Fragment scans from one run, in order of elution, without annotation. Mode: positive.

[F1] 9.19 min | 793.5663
187.112 (1) | 216.920 (1)
790.893 (1) | 791.554 (1)
793.565 (100)

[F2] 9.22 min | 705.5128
687.440 (1) | 703.453 (6)
703.521 (1) | 705.512 (100)

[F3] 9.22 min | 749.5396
293.175 (2) | 747.509 (3)
749.537 (100)

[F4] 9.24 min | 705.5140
123.043 (2) | 226.953 (2)
675.410 (2) | 702.450 (2)
702.493 (2) | 703.430 (3)
703.476 (6) | 705.515 (100)

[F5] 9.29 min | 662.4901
136.064 (8) | 311.291 (14)
659.438 (19) | 662.488 (100)

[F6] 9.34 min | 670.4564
123.042 (5) | 283.266 (6)
311.295 (13) | 312.296 (3)
645.608 (3) | 667.462 (5)
670.457 (100)

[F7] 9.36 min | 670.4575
174.951 (3) | 311.295 (11)
312.299 (7) | 667.410 (6)
667.467 (7) | 667.637 (4)
668.467 (3) | 670.457 (100)

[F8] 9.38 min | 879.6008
877.563 (5) | 879.604 (100)

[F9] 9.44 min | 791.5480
140.069 (2) | 323.161 (2)
789.494 (2) | 789.530 (3)
791.550 (100)

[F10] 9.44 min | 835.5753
311.292 (4) | 833.549 (16)
835.574 (100)

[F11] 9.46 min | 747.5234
427.302 (2) | 744.487 (2)
745.414 (3) | 745.503 (3)
747.523 (100)

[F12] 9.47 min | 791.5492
137.059 (4) | 184.888 (4)
562.843 (5) | 789.466 (4)
789.517 (7) | 789.901 (5)
791.553 (100)

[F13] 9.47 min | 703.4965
699.385 (2) | 699.995 (1)
700.475 (1) | 701.428 (2)
703.498 (100)

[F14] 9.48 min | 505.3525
80.947 (5) | 184.891 (12)
237.108 (7) | 255.213 (5)
387.244 (7) | 485.286 (6)
502.379 (8) | 503.360 (15)
505.352 (100)

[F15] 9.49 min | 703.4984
123.043 (2) | 223.094 (2)
401.228 (5) | 402.245 (2)
699.976 (6) | 700.429 (2)
700.483 (2) | 701.468 (4)
703.498 (100)

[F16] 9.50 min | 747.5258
137.057 (3) | 216.919 (2)
387.247 (4) | 744.508 (2)
745.502 (3) | 747.522 (100)

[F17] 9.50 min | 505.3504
184.888 (10) | 205.087 (4)
387.246 (10) | 503.303 (3)
503.370 (5) | 503.410 (6)
505.349 (100)

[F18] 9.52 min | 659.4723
387.248 (3) | 655.940 (2)
656.462 (3) | 657.458 (4)
659.471 (100)

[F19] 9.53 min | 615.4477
195.102 (3) | 197.079 (2)
242.850 (3) | 315.157 (3)
393.970 (3) | 410.347 (3)
425.345 (4) | 426.358 (2)
427.355 (6) | 613.369 (3)
613.422 (2) | 615.446 (100)

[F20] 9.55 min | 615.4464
80.947 (3) | 123.044 (3)
184.887 (5) | 251.130 (3)
329.243 (8) | 425.342 (10)
428.359 (3) | 612.426 (3)
613.422 (7) | 615.445 (100)

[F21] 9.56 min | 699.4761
95.085 (4) | 123.042 (4)
141.088 (4) | 311.293 (5)
319.196 (6) | 401.226 (9)
696.486 (9) | 697.466 (9)
699.479 (100)

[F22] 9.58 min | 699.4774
197.080 (3) | 311.294 (6)
401.232 (8) | 696.456 (5)
697.468 (6) | 699.477 (100)

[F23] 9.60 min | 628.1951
167.057 (13) | 223.063 (67)
224.066 (25) | 225.041 (24)
267.001 (30) | 281.051 (37)
285.009 (40) | 299.061 (60)
300.057 (14) | 355.069 (100)
356.071 (53) | 357.068 (30)
358.072 (12) | 359.029 (37)
361.025 (18) | 371.101 (35)
372.103 (16) | 625.036 (14)

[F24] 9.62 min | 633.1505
223.060 (3) | 224.069 (2)
225.063 (3) | 281.053 (2)
283.262 (2) | 287.006 (2)
299.064 (2) | 300.071 (2)
301.060 (3) | 311.294 (2)
347.143 (2) | 355.068 (4)
356.066 (3) | 357.067 (5)
358.065 (2) | 373.104 (2)
631.446 (5) | 633.151 (100)

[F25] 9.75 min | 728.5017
237.110 (5) | 329.158 (7)
685.430 (5) | 686.435 (7)
726.477 (5) | 726.560 (5)
728.498 (100)

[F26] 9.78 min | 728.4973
184.888 (5) | 237.113 (5)
300.801 (5) | 685.434 (7)
686.441 (5) | 728.498 (100)

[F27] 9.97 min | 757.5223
165.086 (6) | 179.108 (5)
755.486 (5) | 757.518 (100)

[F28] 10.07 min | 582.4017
184.885 (11) | 242.851 (10)
265.106 (7) | 283.259 (7)
311.300 (11) | 558.014 (29)
578.658 (6) | 579.362 (7)
579.670 (31) | 580.656 (7)
582.401 (100)

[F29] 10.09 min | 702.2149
147.066 (10) | 223.064 (34)
224.067 (17) | 225.046 (16)
267.001 (9) | 281.051 (22)
285.008 (27) | 299.062 (34)
341.022 (12) | 355.071 (100)
356.070 (29) | 357.058 (12)
359.030 (47) | 361.027 (14)
371.102 (24) | 372.105 (16)
429.094 (34) | 445.124 (9)

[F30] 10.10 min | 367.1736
80.951 (39) | 123.041 (49)
184.889 (100) | 197.076 (30)
209.080 (31) | 237.110 (30)

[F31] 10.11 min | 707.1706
73.046 (2) | 223.064 (2)
225.056 (2) | 242.846 (1)
301.063 (1) | 355.069 (3)
356.068 (5) | 357.071 (4)
358.069 (1) | 359.024 (2)
359.076 (1) | 361.024 (2)
373.098 (1) | 429.085 (2)
431.089 (2) | 705.479 (2)
705.521 (3) | 707.171 (100)

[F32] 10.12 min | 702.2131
73.046 (10) | 149.045 (16)
223.064 (54) | 225.043 (21)
281.049 (22) | 285.009 (27)
297.084 (13) | 299.063 (40)
301.061 (16) | 341.017 (22)
355.070 (100) | 356.076 (51)
357.070 (25) | 359.028 (26)
360.031 (15) | 361.027 (13)
371.098 (20) | 429.088 (20)

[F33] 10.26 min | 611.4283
123.043 (12) | 184.887 (6)
209.077 (8) | 233.118 (5)
237.112 (6) | 283.262 (23)
284.817 (7) | 295.156 (6)
311.145 (6) | 609.282 (6)
609.351 (8) | 611.423 (100)

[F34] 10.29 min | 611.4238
179.070 (6) | 193.084 (6)
239.093 (7) | 283.263 (24)
284.263 (6) | 311.302 (8)
329.166 (6) | 355.072 (6)
611.424 (100)

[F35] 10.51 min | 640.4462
123.042 (7) | 166.060 (7)
181.082 (6) | 183.067 (6)
209.077 (7) | 271.110 (7)
283.263 (42) | 284.817 (12)
291.162 (7) | 295.152 (8)
311.295 (16) | 312.297 (9)
638.627 (6) | 640.443 (100)

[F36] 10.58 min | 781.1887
223.065 (3) | 224.064 (2)
281.050 (2) | 285.009 (2)
286.010 (2) | 297.083 (2)
299.061 (4) | 300.066 (5)
301.060 (2) | 355.069 (8)
356.072 (7) | 357.070 (9)
358.070 (2) | 359.032 (3)
361.025 (2) | 373.096 (3)
431.093 (3) | 781.189 (100)

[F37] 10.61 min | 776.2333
149.046 (10) | 223.063 (29)
225.041 (7) | 281.053 (27)
285.009 (26) | 299.064 (36)
300.064 (13) | 341.018 (15)
355.070 (100) | 356.071 (36)
357.070 (15) | 359.031 (30)
360.034 (7) | 371.103 (24)
372.101 (9) | 373.098 (12)
429.091 (18) | 446.124 (9)

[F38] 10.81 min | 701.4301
80.948 (5) | 123.040 (5)
198.864 (10) | 209.076 (7)
253.113 (5) | 267.121 (8)
367.180 (7) | 698.494 (14)
698.992 (10) | 701.434 (100)

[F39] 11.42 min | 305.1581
80.948 (12) | 207.098 (5)
303.139 (8) | 305.159 (100)

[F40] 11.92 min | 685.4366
683.427 (1) | 685.437 (100)

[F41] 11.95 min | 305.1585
303.142 (13) | 305.159 (100)

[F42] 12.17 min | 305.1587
249.112 (6) | 303.142 (26)
305.158 (100)

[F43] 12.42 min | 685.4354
123.042 (11) | 147.007 (5)
158.971 (4) | 175.032 (3)
179.065 (5) | 195.101 (6)
205.046 (6) | 209.082 (3)
216.926 (6) | 235.130 (7)
255.123 (3) | 323.155 (4)
379.172 (3) | 683.349 (4)
683.460 (8) | 683.628 (5)
685.438 (100)

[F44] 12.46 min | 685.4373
123.041 (7) | 137.057 (5)
147.001 (5) | 195.098 (5)
197.080 (6) | 216.921 (5)
226.951 (8) | 231.066 (3)
237.112 (9) | 243.942 (6)
381.191 (4) | 439.224 (4)
469.237 (3) | 683.357 (3)
683.426 (7) | 683.608 (6)
685.437 (100)

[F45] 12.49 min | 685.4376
123.045 (4) | 137.059 (4)
158.962 (4) | 181.081 (4)
197.081 (4) | 211.096 (5)
221.116 (4) | 237.109 (8)
283.117 (5) | 295.151 (7)
329.165 (4) | 367.203 (4)
439.231 (4) | 475.297 (4)
683.436 (7) | 683.552 (5)
683.646 (4) | 685.435 (100)

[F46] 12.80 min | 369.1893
123.041 (84) | 123.081 (41)
137.057 (53) | 162.998 (100)
179.069 (91) | 181.087 (82)
184.886 (64) | 209.083 (46)
223.096 (41) | 237.109 (69)
255.124 (40) | 367.168 (69)
369.193 (58)

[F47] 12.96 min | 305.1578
167.992 (6) | 245.076 (4)
247.095 (6) | 259.127 (4)
303.142 (12) | 305.157 (100)

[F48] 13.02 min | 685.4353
107.966 (7) | 123.043 (7)
158.963 (13) | 181.082 (6)
209.082 (13) | 216.922 (8)
226.951 (7) | 255.119 (7)
265.106 (7) | 295.157 (6)
307.153 (10) | 309.134 (6)
309.167 (6) | 329.156 (8)
647.306 (6) | 683.360 (10)
683.437 (11) | 685.434 (100)

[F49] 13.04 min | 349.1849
90.977 (2) | 132.986 (2)
205.084 (3) | 209.079 (3)
261.146 (3) | 293.134 (5)
347.140 (3) | 347.172 (10)
347.220 (2) | 349.185 (100)

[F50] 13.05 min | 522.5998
90.976 (2) | 107.968 (2)
123.041 (4) | 158.965 (4)
162.999 (3) | 197.082 (2)
207.104 (2) | 209.081 (3)
226.951 (2) | 235.132 (2)
237.108 (3) | 275.126 (2)
295.150 (2) | 519.265 (4)
519.395 (3) | 520.268 (2)
520.363 (3) | 522.600 (100)

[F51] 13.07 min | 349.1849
123.044 (2) | 132.986 (5)
175.032 (2) | 273.107 (2)
291.134 (2) | 293.139 (4)
347.165 (12) | 349.184 (100)

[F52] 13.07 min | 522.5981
80.948 (4) | 90.979 (4)
123.041 (3) | 132.988 (2)
158.966 (3) | 179.105 (3)
209.075 (2) | 221.117 (3)
221.148 (2) | 223.091 (2)
237.109 (3) | 239.083 (3)
293.168 (3) | 385.177 (2)
519.306 (3) | 519.347 (4)
520.237 (2) | 522.599 (100)

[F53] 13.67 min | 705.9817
602.019 (5) | 622.018 (13)
644.009 (100) | 645.021 (7)
685.985 (4) | 705.976 (19)

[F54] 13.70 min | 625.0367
477.989 (5) | 540.006 (12)
622.029 (100) | 623.031 (18)

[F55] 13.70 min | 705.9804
582.032 (5) | 602.024 (22)
603.034 (6) | 622.023 (8)
644.011 (100) | 645.012 (11)
705.980 (29)

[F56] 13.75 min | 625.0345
477.989 (4) | 540.006 (12)
622.029 (100) | 623.032 (18)

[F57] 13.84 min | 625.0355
477.990 (5) | 540.006 (12)
622.029 (100) | 623.032 (18)

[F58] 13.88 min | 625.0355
477.990 (4) | 540.006 (11)
622.029 (100) | 623.031 (18)

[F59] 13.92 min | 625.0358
477.990 (5) | 540.007 (12)
622.029 (100) | 623.032 (18)

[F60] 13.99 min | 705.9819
84.961 (7) | 582.020 (6)
602.022 (18) | 603.035 (7)
622.025 (12) | 644.011 (100)
645.008 (18) | 685.971 (6)
705.981 (35)

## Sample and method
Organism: Homo sapiens
Instrument: maXis
Preparation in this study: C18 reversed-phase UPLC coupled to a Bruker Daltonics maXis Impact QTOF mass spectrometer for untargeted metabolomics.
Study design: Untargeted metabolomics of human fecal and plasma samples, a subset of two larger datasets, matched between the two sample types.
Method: C18 RP-UPLC, Bruker maXis Impact
Data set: ONR Fecal match - ONR Plasma match
